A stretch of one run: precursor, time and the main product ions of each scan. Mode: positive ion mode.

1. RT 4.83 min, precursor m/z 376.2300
97.0843 ... 13
99.0296 ... 30
109.1339 ... 6
111.1456 ... 6
113.0384 ... 12
115.1422 ... 7
123.1035 ... 7
141.0998 ... 5
157.0706 ... 54
169.0814 ... 7
299.0852 ... 7
313.1899 ... 6
316.2230 ... 7
341.1462 ... 43
358.2813 ... 17
359.1509 ... 100

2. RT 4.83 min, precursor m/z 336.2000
90.0550 ... 36
97.0646 ... 84
98.1096 ... 32
99.0438 ... 77
101.0597 ... 60
113.0603 ... 51
123.0803 ... 76
131.0706 ... 55
141.0903 ... 37
166.8652 ... 33
222.1476 ... 49
228.8126 ... 35
295.9438 ... 36
316.3664 ... 34
317.9682 ... 30
318.1801 ... 82
318.2071 ... 100
318.2453 ... 83

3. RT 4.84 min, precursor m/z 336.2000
85.1214 ... 7
99.0736 ... 12
101.0510 ... 11
109.1030 ... 9
113.0810 ... 10
123.1162 ... 9
131.1208 ... 8
139.1415 ... 6
155.0833 ... 7
210.1651 ... 9
276.1490 ... 17
277.1169 ... 7
285.2006 ... 7
292.2171 ... 7
300.2060 ... 12
301.2550 ... 15
318.1848 ... 100
319.1751 ... 73

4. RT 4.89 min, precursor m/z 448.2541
101.1292 ... 8
109.1262 ... 8
111.1350 ... 11
113.1055 ... 14
115.1271 ... 16
123.1134 ... 12
125.0726 ... 8
127.1303 ... 11
141.0962 ... 16
157.1670 ... 10
169.0814 ... 23
301.1856 ... 8
318.1943 ... 30
371.3167 ... 14
413.3140 ... 35
429.4073 ... 15
430.3427 ... 26
431.2457 ... 100

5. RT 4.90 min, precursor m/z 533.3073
271.2398 ... 10
403.2644 ... 28
429.2393 ... 9
445.2913 ... 13
456.2799 ... 8
457.3696 ... 11
459.2998 ... 8
473.2215 ... 26
475.2072 ... 28
487.2704 ... 9
489.3666 ... 10
491.3464 ... 8
497.2102 ... 15
498.2923 ... 28
515.2780 ... 100
516.3084 ... 56
521.8943 ... 9
524.8418 ... 42

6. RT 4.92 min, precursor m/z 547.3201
123.1392 ... 7
329.3156 ... 8
387.2635 ... 7
416.3405 ... 8
417.2370 ... 21
431.3041 ... 7
459.2911 ... 9
471.3752 ... 7
473.2846 ... 6
487.1912 ... 31
489.2517 ... 20
503.0704 ... 11
511.3191 ... 12
512.3384 ... 15
528.3336 ... 8
529.3978 ... 100
530.3115 ... 65
538.6738 ... 7

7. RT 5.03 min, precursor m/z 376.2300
97.0713 ... 15
99.0165 ... 40
101.1038 ... 7
109.1313 ... 5
111.0410 ... 5
113.0924 ... 8
115.0681 ... 8
123.0355 ... 9
141.1465 ... 6
157.0292 ... 55
169.0756 ... 5
299.0441 ... 8
301.0406 ... 6
316.2370 ... 7
341.2833 ... 41
358.0258 ... 16
359.1316 ... 100

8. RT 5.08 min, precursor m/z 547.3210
359.2759 ... 6
373.2836 ... 8
417.2889 ... 25
433.2875 ... 10
447.3702 ... 7
459.3622 ... 10
471.2986 ... 8
473.2730 ... 7
487.3147 ... 25
489.3464 ... 18
493.6652 ... 7
501.2790 ... 11
503.2599 ... 9
511.1103 ... 13
512.3014 ... 19
528.4551 ... 16
529.3330 ... 100
530.2910 ... 60

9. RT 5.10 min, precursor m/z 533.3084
329.2578 ... 12
345.1683 ... 12
401.3013 ... 10
403.3111 ... 20
439.4248 ... 11
445.3477 ... 20
456.2897 ... 13
458.2988 ... 13
471.4766 ... 9
473.1530 ... 29
475.2409 ... 34
487.1615 ... 21
497.1895 ... 16
498.1991 ... 42
514.4470 ... 12
515.3560 ... 100
516.2608 ... 59
524.7361 ... 50

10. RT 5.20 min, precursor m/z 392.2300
97.0921 ... 14
99.0154 ... 30
101.0956 ... 11
109.1360 ... 10
111.1242 ... 13
113.0535 ... 25
115.1096 ... 10
123.1443 ... 9
127.1548 ... 9
149.1079 ... 15
157.0618 ... 26
262.2121 ... 12
280.1205 ... 13
341.1701 ... 11
357.1410 ... 37
373.3661 ... 18
374.2097 ... 47
375.1551 ... 100

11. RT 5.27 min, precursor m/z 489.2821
231.1049 ... 8
283.1528 ... 7
345.2610 ... 8
377.1879 ... 7
385.3247 ... 7
401.2613 ... 12
412.3658 ... 14
413.3315 ... 8
415.3313 ... 8
429.2592 ... 21
431.2864 ... 19
443.3393 ... 12
453.3700 ... 15
454.2202 ... 22
471.2688 ... 100
472.2634 ... 84
480.8011 ... 66
481.4212 ... 8

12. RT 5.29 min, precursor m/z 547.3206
289.0905 ... 5
329.2157 ... 5
359.2230 ... 6
379.3009 ... 5
417.2881 ... 28
433.2732 ... 8
449.2512 ... 5
459.4403 ... 5
470.3366 ... 7
485.5496 ... 6
487.3298 ... 16
489.3269 ... 10
503.3515 ... 11
511.5070 ... 11
512.4227 ... 20
528.6280 ... 15
529.3598 ... 100
530.3489 ... 66

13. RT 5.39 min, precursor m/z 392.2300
99.0296 ... 29
109.1123 ... 9
113.0637 ... 26
115.0367 ... 13
123.0404 ... 12
127.0747 ... 8
149.0879 ... 16
157.0934 ... 28
242.9099 ... 8
262.1867 ... 9
280.1279 ... 11
329.2343 ... 13
332.2809 ... 8
341.1983 ... 9
357.2255 ... 33
373.3637 ... 19
374.3221 ... 47
375.2077 ... 100

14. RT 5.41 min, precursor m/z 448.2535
97.0965 ... 12
98.9941 ... 13
109.0828 ... 13
111.0668 ... 11
113.0892 ... 14
115.1033 ... 13
123.1191 ... 15
141.0754 ... 11
157.0948 ... 14
169.0898 ... 27
204.0486 ... 9
318.1689 ... 34
371.2197 ... 14
403.2576 ... 14
413.2198 ... 31
429.3437 ... 14
430.3027 ... 37
431.2119 ... 100

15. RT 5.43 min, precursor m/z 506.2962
111.1354 ... 18
113.1286 ... 13
123.0566 ... 30
139.0469 ... 11
157.1126 ... 26
169.1179 ... 17
227.1809 ... 11
376.2922 ... 32
417.2445 ... 15
429.2733 ... 17
431.2538 ... 13
443.3334 ... 12
455.2197 ... 12
470.4637 ... 17
471.2609 ... 49
487.4473 ... 44
488.4550 ... 84
489.3244 ... 100

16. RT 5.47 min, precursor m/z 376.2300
97.1265 ... 11
99.0702 ... 44
109.1277 ... 4
111.0531 ... 8
112.9933 ... 9
115.0801 ... 6
123.1247 ... 6
141.1619 ... 5
157.0118 ... 49
169.1303 ... 8
171.2042 ... 6
185.2035 ... 4
299.1797 ... 9
313.2224 ... 5
341.2586 ... 28
357.2771 ... 6
358.3846 ... 16
359.1707 ... 100

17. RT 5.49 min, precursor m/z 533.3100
329.1352 ... 8
343.1878 ... 9
359.3112 ... 8
403.2893 ... 21
445.4273 ... 9
456.1668 ... 9
457.3371 ... 11
459.0860 ... 15
472.5779 ... 11
473.2082 ... 33
475.1450 ... 27
489.3320 ... 12
497.3948 ... 17
498.3324 ... 29
515.2887 ... 100
516.1899 ... 61
521.8928 ... 8
524.8799 ... 46

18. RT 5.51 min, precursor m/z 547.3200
331.2580 ... 7
403.2711 ... 6
417.2891 ... 14
433.2157 ... 7
447.3077 ... 8
459.4403 ... 9
470.2452 ... 9
471.4146 ... 7
487.3536 ... 16
489.2892 ... 15
501.4493 ... 14
503.4790 ... 8
511.5943 ... 8
512.3678 ... 23
528.7142 ... 20
529.4567 ... 100
530.3688 ... 74
538.3806 ... 12

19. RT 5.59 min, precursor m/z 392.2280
97.1255 ... 20
101.1328 ... 11
113.1476 ... 25
115.0253 ... 14
123.1444 ... 19
127.1182 ... 10
141.1722 ... 10
148.9779 ... 23
150.0645 ... 11
157.0848 ... 26
262.2898 ... 12
280.1887 ... 26
332.2638 ... 17
341.2132 ... 11
357.2431 ... 37
373.3669 ... 13
374.3767 ... 64
375.2285 ... 100

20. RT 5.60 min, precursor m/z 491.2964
111.0339 ... 14
113.0876 ... 17
123.0433 ... 16
139.1107 ... 17
157.0533 ... 20
248.1734 ... 14
322.3446 ... 9
362.2362 ... 40
403.4097 ... 13
415.2138 ... 12
425.3771 ... 10
432.2734 ... 33
456.3376 ... 15
457.2887 ... 39
473.3463 ... 34
474.3435 ... 73
475.2990 ... 100
483.9428 ... 17

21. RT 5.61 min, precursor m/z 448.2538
99.0677 ... 20
109.0865 ... 11
113.0371 ... 11
115.1487 ... 14
123.1549 ... 14
141.1340 ... 8
157.0725 ... 14
169.1449 ... 29
187.1707 ... 11
204.1835 ... 10
318.2065 ... 33
371.1996 ... 13
403.3492 ... 9
412.3966 ... 8
413.2512 ... 30
429.3407 ... 9
430.4057 ... 26
431.2777 ... 100

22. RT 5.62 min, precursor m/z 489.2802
221.0827 ... 7
255.1951 ... 8
273.2407 ... 6
305.3022 ... 6
359.2619 ... 10
369.2872 ... 7
401.2381 ... 9
412.3170 ... 13
429.3204 ... 15
431.3620 ... 16
443.2847 ... 7
445.3601 ... 11
453.4276 ... 16
454.2738 ... 17
471.1903 ... 100
472.2415 ... 53
477.9902 ... 6
480.8417 ... 41

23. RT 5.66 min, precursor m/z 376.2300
97.0389 ... 13
99.0073 ... 41
111.0406 ... 7
113.0560 ... 11
115.0664 ... 5
123.1023 ... 7
125.1386 ... 5
141.1063 ... 7
157.0854 ... 71
169.0345 ... 6
246.2665 ... 5
299.1153 ... 9
301.1844 ... 7
316.2591 ... 5
341.1954 ... 48
357.3158 ... 5
358.3444 ... 24
359.1604 ... 100

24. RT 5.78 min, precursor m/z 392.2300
97.0744 ... 23
99.0720 ... 27
109.0782 ... 12
113.0607 ... 36
115.1188 ... 11
123.0868 ... 12
149.0622 ... 24
150.0146 ... 9
157.1316 ... 22
169.0984 ... 15
280.1115 ... 19
329.2585 ... 14
332.2644 ... 10
356.3968 ... 9
357.1683 ... 43
373.3395 ... 16
374.3616 ... 65
375.2181 ... 100

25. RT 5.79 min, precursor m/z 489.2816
123.1577 ... 8
137.1342 ... 9
359.3339 ... 15
377.1638 ... 10
389.3445 ... 11
401.2639 ... 16
412.1581 ... 12
415.3456 ... 9
426.3110 ... 9
427.2751 ... 9
429.3214 ... 24
431.3271 ... 17
453.2585 ... 20
454.3557 ... 33
470.6823 ... 28
471.3524 ... 100
472.2921 ... 67
480.8252 ... 74

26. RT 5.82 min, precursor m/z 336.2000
97.1048 ... 28
101.1126 ... 11
115.1453 ... 14
123.0112 ... 6
131.1313 ... 9
157.0479 ... 7
169.1968 ... 9
177.2282 ... 9
248.2359 ... 5
269.3274 ... 9
276.2629 ... 17
290.2053 ... 14
294.3509 ... 6
300.3474 ... 8
301.2054 ... 14
318.3060 ... 100
319.2210 ... 68
326.3064 ... 6

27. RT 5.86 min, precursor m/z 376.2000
97.0315 ... 12
99.0354 ... 37
101.1040 ... 5
113.0598 ... 9
123.1102 ... 7
127.1015 ... 5
141.0202 ... 7
155.1442 ... 5
157.0351 ... 56
169.1326 ... 10
215.1087 ... 5
258.3258 ... 5
299.1993 ... 8
313.3084 ... 5
341.1489 ... 58
357.3094 ... 7
358.2055 ... 25
359.1506 ... 100

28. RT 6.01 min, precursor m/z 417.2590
97.1338 ... 6
99.0712 ... 11
113.0545 ... 11
122.9651 ... 6
141.1263 ... 5
157.0929 ... 13
169.1234 ... 4
179.1926 ... 4
341.0886 ... 14
358.3123 ... 9
365.3340 ... 4
383.1968 ... 29
399.3953 ... 7
400.4626 ... 20
401.2353 ... 100

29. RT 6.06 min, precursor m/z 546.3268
123.0882 ... 5
271.2918 ... 5
284.9288 ... 5
347.2553 ... 6
417.2608 ... 11
433.1983 ... 5
447.2911 ... 8
459.1759 ... 10
473.3692 ... 5
485.3521 ... 7
487.1329 ... 15
489.3420 ... 8
503.2939 ... 10
511.2889 ... 12
512.2822 ... 15
528.4958 ... 12
529.3419 ... 100
530.3088 ... 75

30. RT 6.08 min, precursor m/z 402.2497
273.1306 ... 8
283.3070 ... 13
329.1397 ... 100
343.2447 ... 5
361.2736 ... 11
385.3229 ... 20
386.2200 ... 13

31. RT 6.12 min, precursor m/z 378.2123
99.1343 ... 66
101.1299 ... 29
111.0690 ... 37
113.1169 ... 39
115.1435 ... 48
123.1435 ... 35
137.1192 ... 15
141.1199 ... 23
153.1890 ... 13
157.1240 ... 58
159.1965 ... 13
231.2448 ... 14
248.1784 ... 34
318.1590 ... 19
343.2128 ... 29
359.3138 ... 12
360.3123 ... 79
361.1887 ... 100

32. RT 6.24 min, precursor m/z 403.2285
273.1823 ... 8
283.2780 ... 15
328.3871 ... 9
329.1900 ... 100
361.2177 ... 12
367.2940 ... 4
384.2600 ... 6
385.2759 ... 21
386.2005 ... 17

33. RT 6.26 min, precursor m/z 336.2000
99.1248 ... 9
101.0545 ... 11
123.1156 ... 7
131.1148 ... 12
137.1362 ... 6
149.0751 ... 6
157.1446 ... 10
195.0446 ... 6
248.2228 ... 6
276.2484 ... 15
278.3077 ... 11
285.2502 ... 10
290.3067 ... 12
294.2596 ... 7
300.2655 ... 14
301.2279 ... 12
318.1608 ... 100
319.2520 ... 54

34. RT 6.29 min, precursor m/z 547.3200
361.2449 ... 4
373.1667 ... 5
403.3110 ... 5
417.2032 ... 16
447.2076 ... 5
459.4495 ... 6
471.4278 ... 5
473.3703 ... 4
485.4239 ... 5
487.3627 ... 20
489.1729 ... 13
501.4414 ... 7
503.1853 ... 5
511.3879 ... 8
512.4219 ... 13
528.5446 ... 8
529.4760 ... 100
530.3952 ... 60

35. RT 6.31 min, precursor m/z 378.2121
97.0358 ... 45
99.0366 ... 47
101.0757 ... 22
111.0302 ... 30
113.0711 ... 26
115.0099 ... 34
123.1499 ... 22
137.1292 ... 11
141.0838 ... 20
155.1938 ... 14
157.0334 ... 54
231.2180 ... 16
248.1512 ... 17
311.1881 ... 14
318.1646 ... 28
343.2471 ... 17
359.4255 ... 18
361.2242 ... 100

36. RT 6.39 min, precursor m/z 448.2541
99.1180 ... 19
101.1396 ... 9
109.1376 ... 16
113.0584 ... 10
115.1095 ... 18
141.1289 ... 19
157.1297 ... 17
169.0929 ... 23
204.1272 ... 14
318.1635 ... 23
371.3304 ... 12
388.3472 ... 12
403.0895 ... 21
413.1670 ... 44
429.3560 ... 12
430.3632 ... 45
431.2662 ... 100
439.7221 ... 12

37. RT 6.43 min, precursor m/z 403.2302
273.1248 ... 9
283.2505 ... 14
284.2616 ... 4
329.1083 ... 100
361.2101 ... 11
385.2808 ... 15
386.1946 ... 9

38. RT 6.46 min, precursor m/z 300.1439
123.1245 ... 4
199.0938 ... 11
200.0944 ... 11
223.1688 ... 7
240.0826 ... 6
254.2548 ... 6
258.1761 ... 5
264.2250 ... 4
265.1027 ... 6
282.1770 ... 35
283.1490 ... 100

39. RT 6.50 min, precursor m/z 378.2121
95.1120 ... 18
97.0428 ... 47
99.1235 ... 90
101.0438 ... 29
113.0423 ... 52
115.1323 ... 67
123.1392 ... 44
137.1098 ... 17
139.0790 ... 21
141.1783 ... 34
142.1405 ... 25
157.0702 ... 70
248.1824 ... 35
318.2414 ... 28
343.2533 ... 29
359.3943 ... 20
360.3770 ... 88
361.1767 ... 100

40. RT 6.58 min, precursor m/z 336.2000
95.0842 ... 46
96.9460 ... 38
97.0645 ... 61
115.0340 ... 44
123.0801 ... 69
125.8609 ... 38
138.0919 ... 40
173.8059 ... 37
174.0448 ... 35
197.0160 ... 40
209.1804 ... 35
220.0649 ... 36
247.2019 ... 43
276.1275 ... 54
318.2137 ... 100
318.2499 ... 80
321.7657 ... 37

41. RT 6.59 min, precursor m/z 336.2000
95.1094 ... 12
99.1238 ... 9
115.1065 ... 14
123.1635 ... 10
131.1195 ... 7
162.1629 ... 5
171.1332 ... 8
178.2139 ... 7
180.0889 ... 6
195.1984 ... 9
276.2363 ... 18
278.1920 ... 6
290.2643 ... 5
292.3032 ... 7
300.2078 ... 9
301.0821 ... 15
318.1649 ... 100
319.2540 ... 54

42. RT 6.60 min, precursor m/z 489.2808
97.0646 ... 60
109.1013 ... 67
111.0439 ... 41
116.9640 ... 39
123.0422 ... 51
123.0802 ... 100
123.1170 ... 52
125.0599 ... 38
133.0856 ... 85
137.0956 ... 67
163.1466 ... 40
170.0879 ... 39
209.0776 ... 50
255.1170 ... 51
401.3064 ... 40
440.0599 ... 44
471.2997 ... 63
471.3431 ... 51

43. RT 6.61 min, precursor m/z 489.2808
317.2366 ... 7
329.2134 ... 8
359.2473 ... 15
377.1172 ... 10
389.2863 ... 9
401.1261 ... 15
412.3769 ... 9
415.4327 ... 6
429.1360 ... 14
431.2827 ... 12
443.3562 ... 8
445.2223 ... 9
453.2593 ... 13
454.1885 ... 15
470.2645 ... 10
471.3092 ... 100
472.3051 ... 65
480.8304 ... 43

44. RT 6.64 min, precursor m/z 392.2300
97.1014 ... 14
99.0146 ... 30
110.9733 ... 12
113.1139 ... 28
115.0622 ... 11
123.0478 ... 13
149.1003 ... 35
149.9928 ... 14
157.0357 ... 21
167.0783 ... 11
169.0928 ... 11
280.1306 ... 19
329.2557 ... 11
356.1286 ... 11
357.1449 ... 25
373.3293 ... 15
374.2536 ... 59
375.1666 ... 100

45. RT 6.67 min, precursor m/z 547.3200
345.1650 ... 4
403.1183 ... 4
415.2646 ... 6
417.3220 ... 14
459.2610 ... 10
470.2206 ... 4
473.3855 ... 4
485.4748 ... 7
487.1730 ... 16
489.4195 ... 11
501.5099 ... 6
503.4036 ... 5
511.3447 ... 5
512.2710 ... 13
528.6994 ... 12
529.4161 ... 100
530.3949 ... 67
538.5418 ... 5

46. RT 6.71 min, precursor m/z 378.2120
95.1182 ... 17
97.0683 ... 41
99.1350 ... 44
101.0566 ... 26
111.1340 ... 28
113.1113 ... 36
115.0698 ... 35
123.1445 ... 25
125.1297 ... 11
141.1048 ... 28
157.0459 ... 36
195.2335 ... 13
318.1159 ... 25
320.2190 ... 11
343.2603 ... 23
359.3434 ... 34
360.2436 ... 81
361.2301 ... 100

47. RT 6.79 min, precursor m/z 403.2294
269.0774 ... 4
273.1227 ... 9
283.2730 ... 16
329.1696 ... 100
361.2889 ... 10
385.3092 ... 14
386.3589 ... 8

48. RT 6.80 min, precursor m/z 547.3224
417.3465 ... 10
459.2696 ... 6
473.4208 ... 4
485.5677 ... 5
487.2551 ... 11
489.2932 ... 8
502.9189 ... 5
511.4416 ... 6
512.3055 ... 5
528.6639 ... 16
529.4437 ... 100
530.3969 ... 53

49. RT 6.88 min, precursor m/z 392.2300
97.1223 ... 18
99.0770 ... 23
109.0877 ... 15
111.1034 ... 14
113.0038 ... 32
115.0973 ... 16
148.9993 ... 45
150.0749 ... 17
157.1140 ... 17
167.1841 ... 14
195.0956 ... 16
262.1590 ... 15
279.1678 ... 20
280.1638 ... 35
329.2337 ... 14
357.1613 ... 42
374.2722 ... 81
375.1317 ... 100

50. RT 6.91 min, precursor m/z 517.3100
255.1978 ... 18
327.2901 ... 11
371.4243 ... 9
385.2435 ... 15
387.3248 ... 18
441.3573 ... 13
443.2560 ... 13
455.4384 ... 9
457.2948 ... 37
459.1783 ... 21
471.7127 ... 12
473.4130 ... 18
481.4826 ... 21
482.4003 ... 21
498.6016 ... 11
499.4099 ... 100
500.3184 ... 76
508.9348 ... 13

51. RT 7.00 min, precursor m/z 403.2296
269.1024 ... 4
273.0256 ... 9
283.2756 ... 25
284.3019 ... 6
329.1772 ... 100
361.2723 ... 12
385.2871 ... 17
386.2819 ... 7

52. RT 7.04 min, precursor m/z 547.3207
417.2674 ... 9
433.4290 ... 4
447.2669 ... 4
459.2151 ... 12
485.3642 ... 7
487.2900 ... 13
489.3347 ... 8
501.4160 ... 5
503.4057 ... 8
511.2399 ... 9
512.2637 ... 10
528.4190 ... 10
529.3816 ... 100
530.3095 ... 67

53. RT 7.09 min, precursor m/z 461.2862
255.2512 ... 9
307.2351 ... 6
315.3466 ... 5
329.1974 ... 5
333.2812 ... 5
361.3892 ... 6
373.2773 ... 6
387.2372 ... 7
401.2934 ... 19
403.3462 ... 21
415.3096 ... 7
417.3465 ... 6
425.3303 ... 14
426.1821 ... 14
433.3547 ... 6
442.4378 ... 15
443.3140 ... 100
444.2522 ... 34

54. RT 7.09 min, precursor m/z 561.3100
97.0645 ... 92
99.0439 ... 68
101.0589 ... 50
102.1273 ... 74
109.1013 ... 72
113.0603 ... 76
115.0750 ... 43
123.0413 ... 100
123.0795 ... 65
123.1168 ... 66
133.0858 ... 92
137.0968 ... 47
169.0861 ... 52
197.0794 ... 45
322.3002 ... 43
404.0026 ... 48
435.5225 ... 45
501.3913 ... 60

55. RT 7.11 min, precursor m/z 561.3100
371.1913 ... 8
373.2854 ... 9
429.3647 ... 7
431.2181 ... 23
461.3472 ... 7
473.2992 ... 10
485.3115 ... 10
501.1671 ... 30
503.3083 ... 25
508.3517 ... 7
515.0555 ... 13
517.3003 ... 13
525.3360 ... 15
526.3365 ... 28
542.5442 ... 23
543.3406 ... 100
544.3604 ... 52
552.7418 ... 12

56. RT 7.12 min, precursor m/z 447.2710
97.0292 ... 15
99.1273 ... 19
109.0816 ... 14
114.9885 ... 12
123.1254 ... 15
141.1255 ... 30
157.0671 ... 13
169.0280 ... 24
289.1416 ... 14
290.1761 ... 19
308.1948 ... 12
318.2386 ... 26
371.2337 ... 17
403.2672 ... 24
413.2176 ... 45
429.3023 ... 27
430.3329 ... 41
431.2465 ... 100

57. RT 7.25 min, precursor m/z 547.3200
417.2078 ... 7
447.4112 ... 5
459.3621 ... 10
485.4835 ... 4
487.3834 ... 10
489.2624 ... 6
501.3888 ... 4
503.3719 ... 7
511.3002 ... 7
512.2397 ... 7
529.3365 ... 100
530.4114 ... 61

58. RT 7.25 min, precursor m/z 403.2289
283.2633 ... 100
284.2668 ... 22
384.2280 ... 6

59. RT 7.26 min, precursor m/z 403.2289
273.1006 ... 9
283.2969 ... 59
284.2986 ... 13
329.1465 ... 100
361.1500 ... 13
385.2943 ... 22
386.1989 ... 11

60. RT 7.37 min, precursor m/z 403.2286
283.2633 ... 100
284.2668 ... 23

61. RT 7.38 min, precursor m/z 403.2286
273.0909 ... 10
283.2813 ... 93
284.3080 ... 20
328.2840 ... 7
329.1364 ... 100
361.2465 ... 13
385.2821 ... 20
386.2289 ... 12

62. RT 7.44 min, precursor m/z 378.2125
97.1055 ... 46
99.0905 ... 63
101.0251 ... 26
111.0341 ... 43
113.0639 ... 30
115.1051 ... 47
123.1343 ... 40
141.1126 ... 28
157.0986 ... 47
195.1589 ... 37
248.1774 ... 36
301.1688 ... 16
318.1653 ... 27
332.3051 ... 18
342.1862 ... 18
343.2309 ... 40
360.3035 ... 94
361.1883 ... 100

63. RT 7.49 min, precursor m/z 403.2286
283.2632 ... 100
284.2666 ... 24

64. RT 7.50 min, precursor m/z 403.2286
273.1022 ... 6
283.2878 ... 100
284.2817 ... 20
329.1434 ... 73
361.2739 ... 11
385.3234 ... 16
386.2982 ... 6

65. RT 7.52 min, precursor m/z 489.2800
90.0355 ... 35
109.0636 ... 33
109.1013 ... 48
123.0413 ... 40
123.0810 ... 51
125.1666 ... 34
133.0858 ... 100
169.0847 ... 55
213.9564 ... 34
246.1518 ... 33
246.2477 ... 33
283.1181 ... 39
311.3828 ... 44
317.1045 ... 63
335.1184 ... 86
387.0210 ... 33
401.2474 ... 43
471.3529 ... 47

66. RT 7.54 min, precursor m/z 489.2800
317.0405 ... 8
326.8254 ... 8
335.2842 ... 8
359.2321 ... 13
377.1678 ... 12
401.2875 ... 18
413.2735 ... 11
429.3190 ... 28
431.3805 ... 12
433.2353 ... 10
443.3555 ... 17
445.4496 ... 12
453.0153 ... 7
454.1138 ... 19
470.7166 ... 24
471.3614 ... 100
472.3149 ... 49
480.8837 ... 40

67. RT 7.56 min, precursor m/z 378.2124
95.1105 ... 20
97.1159 ... 45
98.9736 ... 61
101.1185 ... 26
111.0766 ... 28
113.0772 ... 45
115.1476 ... 42
123.0686 ... 23
125.1107 ... 15
141.1861 ... 26
157.0829 ... 51
171.1486 ... 16
195.1209 ... 35
231.0536 ... 11
318.1862 ... 30
343.0970 ... 43
360.1736 ... 100
361.1805 ... 94

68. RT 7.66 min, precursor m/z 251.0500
123.0779 ... 21
133.1436 ... 6
135.0897 ... 6
159.1029 ... 5
163.2143 ... 5
167.0680 ... 5
173.1902 ... 4
175.0905 ... 21
187.1697 ... 6
191.1045 ... 22
193.1428 ... 15
195.2032 ... 4
205.1451 ... 14
209.1634 ... 35
215.2081 ... 14
223.2290 ... 7
232.1051 ... 6
233.0847 ... 100

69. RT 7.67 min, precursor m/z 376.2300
97.0631 ... 13
99.0435 ... 38
101.1237 ... 5
113.0245 ... 13
115.1571 ... 8
123.0932 ... 9
136.8585 ... 4
141.0490 ... 7
157.0306 ... 55
169.1413 ... 8
256.2277 ... 5
258.2721 ... 7
284.7509 ... 5
299.1789 ... 11
316.2852 ... 9
341.1647 ... 41
357.3387 ... 9
359.1982 ... 100

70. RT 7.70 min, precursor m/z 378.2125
97.0430 ... 36
99.0375 ... 62
101.1064 ... 44
111.1239 ... 25
113.1092 ... 39
115.0422 ... 37
139.0813 ... 16
141.1441 ... 32
151.1433 ... 13
157.0850 ... 39
191.2014 ... 15
195.2316 ... 39
248.2734 ... 20
318.2003 ... 29
343.1986 ... 49
359.3447 ... 18
360.2834 ... 82
361.2394 ... 100

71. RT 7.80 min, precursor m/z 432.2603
99.1068 ... 5
127.0821 ... 6
275.2672 ... 7
279.2650 ... 6
289.1528 ... 5
313.3811 ... 5
321.1835 ... 6
345.3118 ... 5
359.2004 ... 5
373.2336 ... 11
375.2930 ... 8
387.3108 ... 8
389.4392 ... 6
397.3049 ... 7
398.1547 ... 7
415.3275 ... 100
416.1981 ... 81
424.8044 ... 21

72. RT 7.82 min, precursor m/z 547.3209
123.0573 ... 5
283.1638 ... 5
389.2574 ... 6
403.2859 ... 6
417.2328 ... 13
447.3449 ... 5
459.3448 ... 7
471.3773 ... 4
487.0927 ... 11
489.2930 ... 11
503.3737 ... 5
511.4384 ... 10
512.3243 ... 8
529.2656 ... 100
530.2982 ... 57
538.9311 ... 4

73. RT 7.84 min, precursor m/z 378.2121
97.0657 ... 42
99.0296 ... 94
113.1022 ... 44
115.1033 ... 34
123.0022 ... 28
141.1821 ... 26
157.1621 ... 58
159.1336 ... 26
195.1954 ... 56
196.2434 ... 24
231.1432 ... 16
248.1682 ... 35
290.2994 ... 19
318.1721 ... 39
343.2375 ... 34
359.3541 ... 20
360.3055 ... 100
361.1884 ... 91

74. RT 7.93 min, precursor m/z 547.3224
305.1238 ... 5
415.2109 ... 5
417.3244 ... 12
459.3651 ... 9
470.3649 ... 4
485.5138 ... 6
487.3425 ... 12
489.3490 ... 9
501.5422 ... 4
503.3643 ... 6
511.3372 ... 7
512.2905 ... 5
528.7188 ... 19
529.4110 ... 100
530.3635 ... 62

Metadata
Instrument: LTQ Velos ETD
Run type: blank
Method: LC-MS/MS lipidomics positive mode
Title: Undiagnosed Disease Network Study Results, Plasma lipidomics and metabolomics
